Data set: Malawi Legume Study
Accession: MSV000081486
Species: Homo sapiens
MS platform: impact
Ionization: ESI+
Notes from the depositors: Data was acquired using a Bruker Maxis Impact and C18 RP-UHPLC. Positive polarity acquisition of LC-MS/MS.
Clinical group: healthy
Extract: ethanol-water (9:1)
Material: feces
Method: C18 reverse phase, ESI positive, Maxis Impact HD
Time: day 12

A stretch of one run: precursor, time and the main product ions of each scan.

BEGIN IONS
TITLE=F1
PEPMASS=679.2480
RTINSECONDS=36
673.6976 6
598.3793 5
578.9183 9
559.9785 5
547.1235 12
530.8340 6
530.4669 10
525.0446 5
487.0321 6
483.0868 8
472.9647 4
391.9073 8
369.1488 4
367.1497 9
366.1324 17
365.1367 100
339.1314 6
338.1067 7
337.1030 32
329.0561 11
315.9193 10
301.0461 6
286.8473 9
258.1388 6
219.2327 4
146.0536 7
END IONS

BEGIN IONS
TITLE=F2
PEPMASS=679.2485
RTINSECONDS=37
658.0767 6
597.7006 5
578.9025 5
555.9976 6
549.4882 4
545.8790 5
522.9597 6
510.4803 6
493.4567 4
458.5024 5
448.0652 4
410.2255 4
388.9142 6
367.1436 16
367.0715 6
366.1362 16
365.1374 100
362.1652 6
361.1131 5
353.0240 5
339.1202 5
338.1140 17
337.1031 58
302.0581 5
283.0326 4
279.0487 7
243.0968 5
218.9302 5
END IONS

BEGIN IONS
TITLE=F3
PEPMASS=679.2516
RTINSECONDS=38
620.7875 5
589.1304 8
572.9485 5
567.3371 8
528.2453 7
525.2197 6
503.9722 5
503.1565 6
495.8972 5
484.8803 5
476.1851 5
473.1071 5
466.4929 8
453.4952 6
452.5227 6
446.0369 6
384.0485 6
366.1345 17
365.8981 7
365.1333 100
338.1011 18
337.1021 72
283.9458 6
261.9946 9
261.7655 8
203.0974 5
END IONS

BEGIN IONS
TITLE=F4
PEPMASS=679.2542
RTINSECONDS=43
663.4235 3
615.7498 4
600.9894 3
581.9769 4
538.5085 5
520.0097 5
515.0756 4
491.2589 5
444.4724 4
440.8369 6
421.0727 6
367.1576 4
366.1372 18
365.1382 100
365.0829 22
363.1685 5
358.9002 5
355.9146 3
338.8867 3
338.1065 4
337.1032 38
336.1370 6
325.9609 4
310.0768 6
300.0148 4
252.0746 4
227.1004 4
219.0115 4
END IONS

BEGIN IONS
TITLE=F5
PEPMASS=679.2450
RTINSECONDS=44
643.1064 5
641.1198 5
632.8611 6
629.8568 7
601.2687 11
562.8884 8
553.4797 5
531.4741 5
521.3274 5
498.8252 5
486.9200 6
455.9504 5
453.9755 8
438.4322 6
395.4088 6
379.9291 6
366.1360 21
365.1345 100
340.9235 6
338.1104 13
337.1040 65
286.0823 5
278.9666 4
260.9375 6
243.1166 6
225.9868 5
218.9340 5
144.0662 5
END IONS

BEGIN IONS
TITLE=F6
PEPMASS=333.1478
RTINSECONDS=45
150.0632 12
149.0588 100
136.0613 11
123.0553 9
105.0316 3
END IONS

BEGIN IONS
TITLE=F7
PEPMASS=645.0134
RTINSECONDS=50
634.4758 37
613.9592 69
598.6997 35
584.9797 41
566.0497 69
546.0349 43
521.4191 41
507.9319 39
492.5266 55
491.4024 61
486.4254 57
484.7624 35
483.5551 35
460.5151 69
460.1696 49
458.9799 47
444.2398 35
433.0651 33
412.0740 33
396.9195 63
395.0340 41
340.9453 41
337.1112 100
315.1298 41
315.0850 39
287.9253 49
285.0641 49
233.0415 41
END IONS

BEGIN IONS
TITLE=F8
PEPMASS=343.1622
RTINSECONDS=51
343.1605 8
332.8853 7
324.1342 10
276.9940 5
273.0948 8
272.9053 5
266.0396 6
246.9294 6
239.1734 7
179.0631 6
164.0748 10
163.0764 100
161.0926 6
149.0229 9
105.0322 30
103.0554 11
END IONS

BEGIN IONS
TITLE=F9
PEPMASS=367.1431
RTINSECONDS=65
367.1476 12
365.1387 100
357.2336 6
349.9149 6
337.1812 5
323.1741 6
285.9789 5
276.8561 5
267.9878 9
263.0802 4
228.8813 4
203.0669 6
187.1120 4
178.1296 5
136.1091 4
END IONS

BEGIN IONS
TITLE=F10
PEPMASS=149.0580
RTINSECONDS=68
149.0593 100
137.0004 2
131.9933 2
131.0901 3
122.0212 2
118.0020 2
106.0397 2
105.0321 17
101.0602 1
95.0450 2
89.9319 2
END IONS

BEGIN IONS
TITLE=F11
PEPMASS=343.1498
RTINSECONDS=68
341.1211 4
249.0568 6
237.0533 8
224.1337 5
216.0652 6
215.0209 5
198.0211 6
180.0691 4
164.0715 13
163.8212 5
163.0749 100
163.0472 10
159.9176 8
150.0637 6
105.0344 50
END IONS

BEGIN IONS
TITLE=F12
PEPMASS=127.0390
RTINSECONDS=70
127.0381 100
111.0420 7
105.0194 7
100.9823 7
84.9598 12
END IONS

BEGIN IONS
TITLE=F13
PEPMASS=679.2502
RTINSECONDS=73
587.3009 6
561.9696 7
550.4175 4
544.7747 5
539.4679 6
539.1137 6
517.2363 5
504.9074 6
504.0320 6
470.4259 6
450.7028 5
402.9757 4
396.3640 7
394.8895 5
367.1427 5
366.1359 24
365.1364 100
357.0783 4
338.1068 6
337.1093 33
336.0321 8
325.0407 5
322.0793 6
313.0551 4
285.9615 11
221.0509 6
105.0348 4
103.0981 5
END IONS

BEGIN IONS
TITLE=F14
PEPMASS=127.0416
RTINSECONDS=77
127.0381 100
122.9863 3
116.0302 2
102.9703 6
84.9595 16
84.0467 2
END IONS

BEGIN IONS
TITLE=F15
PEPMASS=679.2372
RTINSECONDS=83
629.9611 5
629.6117 4
579.8550 7
549.2047 4
548.8035 4
541.8684 4
529.9678 6
529.3516 5
508.5266 4
504.8781 5
460.4561 5
433.9785 4
429.9010 8
404.7935 4
386.1129 8
382.2492 4
369.4479 5
366.1361 32
365.1368 100
365.0602 7
339.1069 4
338.1023 9
337.1023 49
336.8459 4
325.9510 6
290.9685 6
257.0441 6
83.0168 7
END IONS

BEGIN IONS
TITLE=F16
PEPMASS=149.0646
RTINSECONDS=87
147.0493 17
146.0277 17
140.0023 10
132.0041 8
130.0915 19
124.0115 22
108.9864 9
105.0337 100
END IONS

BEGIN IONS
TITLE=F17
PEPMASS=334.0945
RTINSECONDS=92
332.0893 3
206.1175 6
168.0098 3
150.0621 21
149.0590 100
149.0306 10
105.0327 4
104.0523 3
95.0495 4
END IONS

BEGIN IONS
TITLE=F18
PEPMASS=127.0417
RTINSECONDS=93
127.0385 100
120.9788 4
113.9662 4
108.0462 4
102.9554 4
84.9588 21
81.0324 4
END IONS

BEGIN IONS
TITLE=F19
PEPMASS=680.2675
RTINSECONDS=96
622.0295 9
608.1325 6
601.8617 5
594.9655 6
583.0977 6
578.8625 6
574.3905 6
538.0087 5
515.0424 7
514.9669 5
509.0171 6
490.5110 9
481.9457 5
477.9756 5
458.7467 6
385.8405 7
366.1359 24
365.1371 100
338.1033 12
337.1016 51
287.9454 5
269.1046 7
248.8884 6
215.0239 6
180.8791 8
179.0083 6
160.9947 8
96.0775 5
END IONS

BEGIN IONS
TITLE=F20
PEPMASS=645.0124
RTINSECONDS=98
642.1774 30
641.5103 32
607.0994 28
574.9792 51
564.8508 30
533.0452 30
529.1149 56
497.0888 40
493.4245 39
491.0397 42
485.5834 51
466.9689 49
464.1076 35
449.0342 49
431.8774 53
406.8774 30
405.9947 35
394.2023 53
391.0863 32
381.1763 46
367.0916 67
337.0981 100
337.0607 28
268.9846 30
268.8193 49
253.0603 32
149.0536 49
105.0371 56
END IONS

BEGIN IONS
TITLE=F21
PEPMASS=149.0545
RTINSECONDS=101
138.0320 11
130.0056 12
123.9387 10
121.8427 7
106.0396 9
105.0338 100
97.0067 9
95.0502 12
86.0290 9
END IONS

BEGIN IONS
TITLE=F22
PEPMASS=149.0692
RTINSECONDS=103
139.9722 17
133.0969 10
133.0822 10
132.1034 9
130.0843 16
106.0339 12
105.9683 12
105.0345 100
END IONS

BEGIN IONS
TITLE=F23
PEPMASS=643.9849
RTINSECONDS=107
641.0101 100
622.8636 45
622.0161 65
607.0546 43
576.5880 57
574.8238 84
561.5480 45
558.8084 45
552.0049 49
501.9108 57
472.9147 41
455.0072 96
439.9759 47
423.0098 49
422.7931 49
392.9741 57
366.1361 41
365.1359 53
358.1269 71
351.9673 53
342.9741 43
334.9074 59
333.2044 41
316.9915 39
315.1210 61
294.1229 65
290.9737 41
231.0915 39
END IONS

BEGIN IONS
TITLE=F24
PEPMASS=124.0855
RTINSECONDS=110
124.0850 100
84.0444 9
81.0709 5
79.0528 15
END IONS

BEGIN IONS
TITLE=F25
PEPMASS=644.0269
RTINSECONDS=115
641.0006 67
622.0327 65
589.5490 48
583.0270 63
534.4067 43
524.0452 52
516.0224 65
474.2303 54
441.1435 50
414.1006 43
410.0573 48
398.7993 41
365.9517 100
359.9994 43
348.9067 41
347.0074 65
337.1064 70
277.9601 48
277.1524 41
276.9373 52
242.8780 41
239.0242 46
223.0769 54
125.9913 50
120.9897 43
110.0690 63
84.0447 54
83.0217 63
END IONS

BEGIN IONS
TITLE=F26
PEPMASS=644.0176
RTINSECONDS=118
644.0155 100
615.9972 9
609.3100 7
562.0327 7
543.9600 11
541.8806 7
541.3203 9
529.4062 8
504.4269 7
502.9828 7
491.9943 10
484.9367 7
483.1177 7
479.1572 7
476.9644 7
470.4634 13
453.9644 7
407.0374 6
397.4163 12
388.8984 7
365.9326 8
347.0401 6
331.1956 9
258.1442 8
250.0621 11
176.9143 9
149.0619 6
145.0471 8
END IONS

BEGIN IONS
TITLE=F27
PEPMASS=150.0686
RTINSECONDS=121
132.0054 18
126.0434 14
123.0768 12
122.0235 10
121.0670 8
110.0094 15
106.0343 8
105.0312 100
95.0508 24
80.9907 10
78.9958 13
END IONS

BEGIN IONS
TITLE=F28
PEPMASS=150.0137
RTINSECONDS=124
150.0168 27
145.0055 12
140.9750 13
134.9913 11
126.9735 16
117.0542 12
111.0162 19
107.9261 8
105.0331 100
99.0026 13
END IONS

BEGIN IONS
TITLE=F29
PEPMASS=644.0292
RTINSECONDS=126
641.0402 40
593.9559 45
571.9537 42
550.1788 40
522.2920 49
520.9595 56
515.5820 82
513.9296 67
492.0269 49
480.9047 36
464.9033 38
451.5053 58
449.8801 75
442.8386 69
438.8893 55
371.0856 40
367.1368 35
346.9754 33
323.0073 44
318.9450 33
315.1252 51
287.9580 42
264.0927 51
209.0324 40
179.0076 51
150.9180 45
149.0565 100
80.9479 44
END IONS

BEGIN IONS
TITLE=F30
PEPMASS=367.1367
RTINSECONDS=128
367.1410 26
365.2163 5
365.1349 100
365.0989 11
365.0697 9
343.0446 7
323.9612 5
323.2142 5
322.7726 7
316.9916 8
286.0438 4
279.9546 7
269.9920 8
259.0539 4
255.0524 5
247.9661 5
244.9322 4
233.0846 5
220.9489 5
217.0595 5
170.9926 10
164.9792 6
149.1329 6
147.1088 5
133.0974 6
121.0994 9
121.0784 8
120.0707 7
END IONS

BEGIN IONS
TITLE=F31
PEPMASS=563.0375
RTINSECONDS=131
560.2963 5
474.9592 6
439.0403 6
438.0946 6
393.3966 6
371.9955 5
363.0061 8
347.2156 7
344.9938 16
343.1904 6
337.1066 9
311.1519 7
311.0207 14
304.1323 5
295.0104 17
294.0175 17
293.2159 5
293.1002 6
293.0135 100
290.0107 8
285.0686 5
235.0063 5
193.1334 5
178.9974 5
156.0111 15
155.0864 5
146.0778 7
145.0222 7
END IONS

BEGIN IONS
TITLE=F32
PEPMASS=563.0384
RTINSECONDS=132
560.2176 4
560.1312 5
524.9597 6
524.0671 5
517.1930 5
498.0600 5
474.5179 7
471.7078 5
467.9262 6
459.0496 7
416.9936 6
363.0107 15
346.0169 4
344.9896 4
339.1561 4
339.0861 5
311.0227 7
294.0152 19
293.0137 100
271.9998 5
271.0278 17
253.1440 4
251.1151 4
245.1761 4
244.1205 5
231.9902 5
175.1177 4
165.0690 5
END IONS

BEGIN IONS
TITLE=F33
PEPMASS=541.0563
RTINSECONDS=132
496.7785 3
450.4533 3
426.1044 4
425.0375 3
397.0455 3
363.9736 3
344.9955 3
337.1069 4
294.0746 3
274.0255 4
273.0254 10
272.0354 12
271.0318 100
175.1340 3
156.0114 52
125.0241 3
END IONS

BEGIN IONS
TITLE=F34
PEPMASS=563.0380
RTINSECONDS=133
550.0731 5
508.9568 4
443.0930 5
430.5246 5
414.9070 5
386.2733 5
346.9609 5
344.9708 5
337.1041 11
329.0042 7
321.1492 5
311.0239 11
308.9960 4
294.0152 24
293.0530 4
293.0115 100
292.9223 4
281.0761 4
271.0292 22
252.0479 4
246.2432 4
231.9935 4
228.1411 6
195.0574 5
158.0010 4
146.0623 5
140.0089 5
108.0461 5
END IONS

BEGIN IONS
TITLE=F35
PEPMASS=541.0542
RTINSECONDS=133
532.5604 8
525.1384 6
521.0106 6
472.0555 7
454.5205 7
435.0812 7
424.4946 11
402.0314 7
387.0222 5
372.8283 6
352.9817 7
350.9614 7
322.9803 6
310.1724 7
308.8857 6
272.0335 24
271.0291 100
270.9821 7
269.1374 5
255.9329 6
233.0652 6
231.1167 5
220.0311 5
211.0357 6
156.0112 76
144.0577 6
136.0760 5
116.0288 5
END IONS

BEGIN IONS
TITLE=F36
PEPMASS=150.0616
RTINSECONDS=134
150.0616 100
136.9867 12
106.0338 13
106.0184 18
105.0335 84
END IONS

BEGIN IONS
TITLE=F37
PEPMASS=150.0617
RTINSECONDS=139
150.0638 69
131.9998 11
128.0197 12
127.9944 17
122.1030 14
109.0634 9
105.0334 100
89.0572 13
END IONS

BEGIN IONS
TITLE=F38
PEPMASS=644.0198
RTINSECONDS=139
644.0128 100
641.2554 12
622.0090 7
620.6364 15
577.7182 6
561.9650 12
533.4133 8
515.4674 7
512.4293 10
501.1242 7
487.0808 12
484.1516 6
482.9533 16
467.0152 7
451.9967 7
441.7242 6
417.0849 6
411.4971 9
379.0618 8
350.9302 6
330.9232 10
329.1392 6
213.0349 10
188.0392 8
168.1327 13
167.0415 12
136.0339 9
132.1076 7
END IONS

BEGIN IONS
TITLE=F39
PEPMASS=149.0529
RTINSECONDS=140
131.0602 9
122.0159 9
106.0541 7
105.0327 100
89.8864 11
END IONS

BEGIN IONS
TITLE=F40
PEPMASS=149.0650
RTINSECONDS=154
132.0015 20
127.0113 10
122.0193 13
110.0714 7
105.0331 100
98.9743 8
95.0486 14
90.9746 8
END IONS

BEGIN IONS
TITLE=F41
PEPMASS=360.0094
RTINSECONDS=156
350.0103 12
342.1483 10
340.1992 7
336.9868 6
313.0834 7
310.9099 6
307.9563 10
294.0209 10
288.1298 10
287.9455 8
287.1548 7
268.0215 9
257.1332 12
255.1772 6
255.1214 15
250.0439 6
228.0889 10
213.1271 9
205.0323 6
204.9880 7
199.0996 8
176.1248 13
173.8769 10
163.0763 100
158.9653 6
156.0678 7
116.0692 10
111.0851 8
END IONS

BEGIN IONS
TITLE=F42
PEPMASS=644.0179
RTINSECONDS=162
644.0107 100
641.5118 7
598.2567 8
596.8621 7
577.5511 10
518.8236 7
510.8550 9
500.1142 10
485.0829 8
482.0435 9
462.7833 9
460.4968 7
454.9103 8
452.8467 7
435.1677 7
389.1973 7
363.2202 9
358.2143 7
350.0877 8
342.9315 8
332.1328 7
328.1450 7
317.1001 8
304.1439 11
279.1707 11
262.0670 8
176.0426 7
149.0602 15
END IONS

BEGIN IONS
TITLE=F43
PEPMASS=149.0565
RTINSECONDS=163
149.0589 100
147.0465 3
131.9961 4
122.0219 3
120.0209 2
117.0149 5
108.0236 3
105.0326 27
95.0481 3
77.0395 3
END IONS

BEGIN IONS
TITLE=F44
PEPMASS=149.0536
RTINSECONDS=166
129.9945 15
122.0187 14
121.9696 14
106.0359 25
105.0334 100
95.0539 19
END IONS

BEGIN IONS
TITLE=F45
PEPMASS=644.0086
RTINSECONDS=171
644.0107 100
605.0594 11
554.1180 11
546.8054 6
526.3964 7
512.9817 11
487.5938 7
486.2428 9
456.0781 8
444.0182 8
430.1413 7
427.9096 9
414.9659 6
413.9788 11
384.0769 6
365.8769 7
344.1517 9
337.1095 10
336.1090 10
329.1708 7
288.2371 9
282.0785 8
263.0660 7
261.1468 6
247.9700 8
164.9855 7
149.0601 15
140.0700 10
END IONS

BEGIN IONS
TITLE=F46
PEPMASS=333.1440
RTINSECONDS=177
284.1177 3
150.0627 18
149.0592 100
END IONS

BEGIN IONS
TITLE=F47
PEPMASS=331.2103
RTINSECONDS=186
331.2119 22
187.0122 4
150.0614 14
149.0596 100
END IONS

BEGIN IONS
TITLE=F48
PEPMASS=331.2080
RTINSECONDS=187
331.2086 100
329.1930 15
228.9675 3
150.0638 11
149.0594 98
105.0340 4
END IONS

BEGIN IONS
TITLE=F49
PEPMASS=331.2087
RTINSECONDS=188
331.2088 100
329.1976 7
287.0475 3
150.0621 15
149.0597 86
105.0332 7
END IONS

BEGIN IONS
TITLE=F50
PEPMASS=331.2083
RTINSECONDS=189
331.2096 100
329.1926 8
270.9274 3
150.0651 10
149.0587 69
139.0229 3
105.0443 3
105.0307 5
END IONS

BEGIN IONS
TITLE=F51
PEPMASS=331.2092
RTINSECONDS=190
331.2083 100
329.1938 15
307.2208 3
300.1229 3
291.8904 4
272.1054 3
261.7547 4
255.1380 3
245.1041 3
194.9801 3
177.0079 4
173.1246 3
153.0517 3
150.0654 5
149.0589 86
149.0352 6
148.0133 4
105.0334 8
95.0858 3
END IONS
